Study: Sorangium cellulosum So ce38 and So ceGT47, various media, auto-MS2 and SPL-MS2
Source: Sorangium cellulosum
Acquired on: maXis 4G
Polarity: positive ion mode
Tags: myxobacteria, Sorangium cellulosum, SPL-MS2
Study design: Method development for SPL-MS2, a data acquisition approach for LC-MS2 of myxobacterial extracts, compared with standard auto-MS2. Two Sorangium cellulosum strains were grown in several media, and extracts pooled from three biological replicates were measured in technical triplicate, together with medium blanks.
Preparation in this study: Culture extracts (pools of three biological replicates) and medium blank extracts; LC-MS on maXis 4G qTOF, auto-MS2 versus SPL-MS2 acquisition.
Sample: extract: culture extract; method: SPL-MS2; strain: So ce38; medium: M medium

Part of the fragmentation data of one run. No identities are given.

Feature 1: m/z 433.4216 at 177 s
166.087 50
209.093 165
223.120 52
240.146 102
251.114 149
268.140 135
269.125 42
286.151 999
287.154 214
305.161 113

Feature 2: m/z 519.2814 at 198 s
197.129 267
243.134 639
244.138 145
249.161 118
250.163 76
277.154 999
278.156 119
310.176 120
344.682 62
401.285 60

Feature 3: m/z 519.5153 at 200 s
171.113 61
197.129 193
213.125 88
225.122 80
243.134 570
244.138 121
249.160 116
277.154 999
278.158 123
310.176 151

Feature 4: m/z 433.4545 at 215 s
173.093 999
174.097 153
217.132 75
233.165 433
234.167 125
261.159 75
262.165 69
320.161 181
396.253 79
418.228 80

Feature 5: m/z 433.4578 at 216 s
173.093 999
174.096 116
204.136 63
233.165 466
234.167 96
245.127 69
261.160 70
320.159 230
321.163 86
430.241 77

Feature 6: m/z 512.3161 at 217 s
175.118 79
197.128 81
213.124 176
271.176 114
278.181 59
279.169 67
364.199 59
433.244 93
488.248 59
512.319 999

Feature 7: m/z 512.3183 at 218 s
175.118 72
197.127 50
211.145 44
213.124 126
271.176 155
345.696 46
356.678 44
407.225 59
433.241 79
512.318 999

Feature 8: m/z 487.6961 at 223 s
166.086 171
183.113 41
211.144 999
212.148 153
217.134 64
231.113 230
277.119 564
278.122 80
485.317 46

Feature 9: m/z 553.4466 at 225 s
166.087 191
211.144 108
231.113 523
232.117 57
249.159 66
259.107 81
277.118 999
277.155 498
278.121 160
278.158 90

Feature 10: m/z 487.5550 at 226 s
166.087 87
211.145 999
212.148 172
231.113 185
249.161 52
277.118 302
277.155 293
278.122 73
278.158 74

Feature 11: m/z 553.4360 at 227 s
209.093 125
211.145 905
212.147 104
213.125 106
231.112 230
249.160 200
277.119 737
277.155 999
278.158 158
487.255 109

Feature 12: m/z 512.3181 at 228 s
197.129 113
199.182 45
211.144 120
213.123 116
249.096 43
271.175 141
288.199 44
487.250 48
501.774 46
512.318 999
